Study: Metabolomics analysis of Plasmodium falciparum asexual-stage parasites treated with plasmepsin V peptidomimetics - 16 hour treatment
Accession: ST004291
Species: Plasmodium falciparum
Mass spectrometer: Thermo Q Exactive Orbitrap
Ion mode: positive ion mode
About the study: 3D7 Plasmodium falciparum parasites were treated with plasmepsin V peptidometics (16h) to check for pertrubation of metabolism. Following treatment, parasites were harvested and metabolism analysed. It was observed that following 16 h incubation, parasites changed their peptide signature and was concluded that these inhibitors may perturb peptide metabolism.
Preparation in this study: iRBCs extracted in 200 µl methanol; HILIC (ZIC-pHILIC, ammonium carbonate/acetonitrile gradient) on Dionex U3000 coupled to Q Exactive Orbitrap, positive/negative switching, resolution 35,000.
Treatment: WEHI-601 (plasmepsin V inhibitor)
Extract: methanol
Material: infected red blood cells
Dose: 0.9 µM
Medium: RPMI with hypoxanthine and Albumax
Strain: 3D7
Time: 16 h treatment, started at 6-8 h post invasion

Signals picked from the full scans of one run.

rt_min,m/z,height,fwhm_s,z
4.13,663.514,3.7e5,8,-
4.13,700.663,3.3e5,18,-
4.13,650.111,3.0e5,7,3
4.14,623.396,4.2e5,9,-
4.14,660.866,4.1e5,8,-
4.14,785.864,4.0e5,9,-
4.14,680.982,3.8e5,9,-
4.14,90.520,2.4e5,19,-
4.16,719.784,3.7e5,8,-
4.16,711.346,3.6e5,6,-
4.16,624.485,3.5e5,10,-
4.16,684.730,2.9e5,9,-
4.18,749.357,4.0e5,10,-
4.18,652.410,4.0e5,12,-
4.18,802.125,3.8e5,8,-
4.18,715.749,2.7e5,8,-
4.18,820.541,2.2e5,6,-
4.19,623.193,3.7e5,12,-
4.19,208.097,3.4e5,7,-
4.19,668.694,3.3e5,7,-
4.19,636.700,3.3e5,8,-
4.19,664.600,3.3e5,9,-
4.19,822.555,3.2e5,25,-
4.19,628.096,2.8e5,10,-
4.21,594.376,4.1e5,15,-
4.21,618.793,4.0e5,4,-
4.21,632.098,3.9e5,9,-
4.21,794.566,2.6e5,6,-
4.21,391.284,2.3e5,8,-
4.21,628.488,2.1e5,7,-
4.22,744.688,2.7e5,13,-
4.22,644.587,2.6e5,13,-
4.22,184.066,2.4e5,19,-
4.22,762.517,1.9e5,10,-
4.24,652.230,3.7e5,6,-
4.24,748.521,1.8e5,7,-
4.24,733.613,1.8e5,21,-
4.25,641.516,3.9e5,12,-
4.25,841.713,3.2e5,153,-
4.25,614.889,2.6e5,9,-
4.25,671.200,2.4e5,9,-
4.25,791.553,1.1e5,16,-
4.27,664.508,3.9e5,6,-
4.27,800.670,3.7e5,9,-
4.27,622.406,3.5e5,13,-
4.27,705.108,3.4e5,7,-
4.27,776.613,1.8e5,11,-
4.28,636.401,4.1e5,6,2
4.28,87.176,3.5e5,8,-
4.28,665.974,2.6e5,7,-
4.28,90.520,2.2e5,4,-
4.28,553.406,2.1e5,13,-
4.30,801.681,4.0e5,147,-
4.30,310.310,1.1e5,7,-
4.31,623.293,3.8e5,9,-
4.31,229.141,3.5e5,12,-
4.31,697.535,2.9e5,7,-
4.31,706.942,2.5e5,10,-
4.31,87.287,1.2e5,6,-
4.33,792.550,2.3e5,6,-
4.33,149.023,2.3e5,7,-
4.33,85.026,1.2e5,14,-
4.33,566.319,9.7e4,14,-
4.35,640.805,3.3e5,5,-
4.35,651.295,3.1e5,8,-
4.35,87.735,2.8e5,18,-
4.35,282.279,2.2e5,20,-
4.35,672.021,2.1e5,6,-
4.35,446.325,9.6e4,6,-
4.35,90.178,8.7e4,25,-
4.36,422.325,3.9e5,14,1
4.36,644.224,3.8e5,7,-
4.36,568.335,3.3e5,9,-
4.36,453.844,3.2e5,5,-
4.36,842.715,2.3e5,15,-
4.36,252.180,2.3e5,4,-
4.36,511.359,1.9e5,14,-
4.36,620.392,1.0e5,6,-
4.38,734.677,2.9e5,7,-
4.38,710.420,1.8e5,9,-
4.39,480.308,3.2e5,14,1
4.39,838.551,1.7e5,20,-
4.39,286.128,1.1e5,9,-
4.39,85.029,1.0e5,14,-
4.41,654.215,3.1e5,4,-
4.41,545.341,2.5e5,7,-
4.41,87.287,1.8e5,9,-
4.42,510.391,3.1e5,14,-
4.42,87.176,2.8e5,10,-
4.42,839.696,2.7e5,7,-
4.42,502.327,2.4e5,5,-
4.42,494.359,1.9e5,11,-
4.42,235.154,1.9e5,8,-
4.42,532.336,1.1e5,14,-
4.42,152.070,1.1e5,11,-
4.42,209.164,8.5e4,10,-
4.44,540.304,3.5e5,12,-
4.44,645.507,2.8e5,6,-
4.44,789.673,2.3e5,26,-
4.44,494.324,2.0e5,9,-
4.44,412.342,1.9e5,7,-
4.44,405.165,1.8e5,5,-
4.44,90.066,1.8e5,16,-
4.44,788.535,1.7e5,17,-
4.44,90.406,1.0e5,9,-
4.44,178.086,9.0e4,9,-
4.45,508.375,2.5e5,14,-
4.45,87.063,1.9e5,12,-
4.45,777.559,1.8e5,6,-
4.45,501.322,9.2e4,9,-
4.47,300.289,2.6e5,9,-
4.47,834.523,1.6e5,21,-
4.48,240.086,3.9e5,7,-
4.48,482.323,3.3e5,12,1
4.48,654.312,1.7e5,6,-
4.48,771.571,1.7e5,7,-
4.48,452.313,1.7e5,11,-
4.48,468.308,1.5e5,7,-
4.48,723.540,9.7e4,10,-
4.48,310.310,7.7e4,11,-
4.48,92.851,5.1e4,16,-
4.50,333.144,4.1e5,9,-
4.50,454.293,2.9e5,11,-
4.50,87.735,2.2e5,8,-
4.50,746.613,2.2e5,5,-
4.50,813.546,1.9e5,7,-
4.50,301.118,1.6e5,7,-
4.52,300.107,2.3e5,8,-
4.52,638.570,2.2e5,16,-
4.52,823.558,2.1e5,4,-
4.52,270.097,8.2e4,5,-
4.53,288.289,3.6e5,57,-
4.53,745.553,2.4e5,12,-
4.53,86.728,9.8e4,17,-
4.53,340.237,9.1e4,4,-
4.53,214.091,8.1e4,8,-
4.53,186.149,7.7e4,7,-
4.53,89.954,4.9e4,10,-
4.55,796.622,2.0e5,9,-
4.55,774.538,1.9e5,27,-
4.55,468.344,1.9e5,12,-
4.55,268.190,1.2e5,16,-
4.56,827.696,2.1e5,7,-
4.56,87.176,2.0e5,4,-
4.56,646.613,6.9e4,6,-
4.58,612.554,2.7e5,8,-
4.58,251.102,2.7e5,16,-
4.58,641.006,2.5e5,8,-
4.58,155.106,1.8e5,4,-
4.58,87.063,1.4e5,6,-
4.59,331.253,3.3e5,6,2
4.59,154.086,2.3e5,7,-
4.59,215.102,1.5e5,5,-
4.61,817.706,3.9e5,156,-
4.61,277.229,3.0e5,6,-
4.61,224.091,2.9e5,5,-
4.61,720.543,2.9e5,21,-
4.61,214.107,2.7e5,6,-
4.61,388.253,2.6e5,5,-
4.61,526.375,2.4e5,6,-
4.61,794.565,2.4e5,48,-
4.61,770.563,2.2e5,18,-
4.61,87.735,2.0e5,12,-
4.61,193.143,1.9e5,6,-
4.61,783.626,7.8e4,9,-
4.61,92.044,6.9e4,9,-
4.62,453.844,4.0e5,10,-
4.62,809.650,2.9e5,30,-
4.62,833.649,2.6e5,6,-
4.62,215.126,1.9e5,3,-
4.62,807.635,1.7e5,5,-
4.62,239.138,1.5e5,6,-
4.62,90.406,9.5e4,20,-
4.62,153.091,7.7e4,8,-
4.64,240.086,3.7e5,6,-
4.64,530.281,3.5e5,4,-
4.64,200.092,3.5e5,3,-
4.64,421.160,3.0e5,3,-
4.64,173.081,2.8e5,3,-
4.64,481.683,2.8e5,3,-
4.64,280.079,2.4e5,3,-
4.64,186.076,8.4e4,6,-
4.64,180.065,7.8e4,7,-
4.64,196.097,7.3e4,12,-
4.64,246.097,6.4e4,9,-
4.65,230.102,3.8e5,11,-
4.65,632.846,3.8e5,171,-
4.65,195.101,2.1e5,175,-
4.65,166.086,1.8e5,22,-
4.65,219.076,1.7e5,4,-
4.65,220.058,1.5e5,21,-
4.65,171.101,1.2e5,10,-
4.67,259.165,2.8e5,5,-
4.67,209.165,1.9e5,13,-
4.67,184.097,1.5e5,6,-
4.67,813.547,1.3e5,46,-
4.67,152.070,1.1e5,6,-
4.67,87.518,5.8e4,5,-
4.69,473.340,2.1e5,5,-
4.69,802.686,1.7e5,17,-
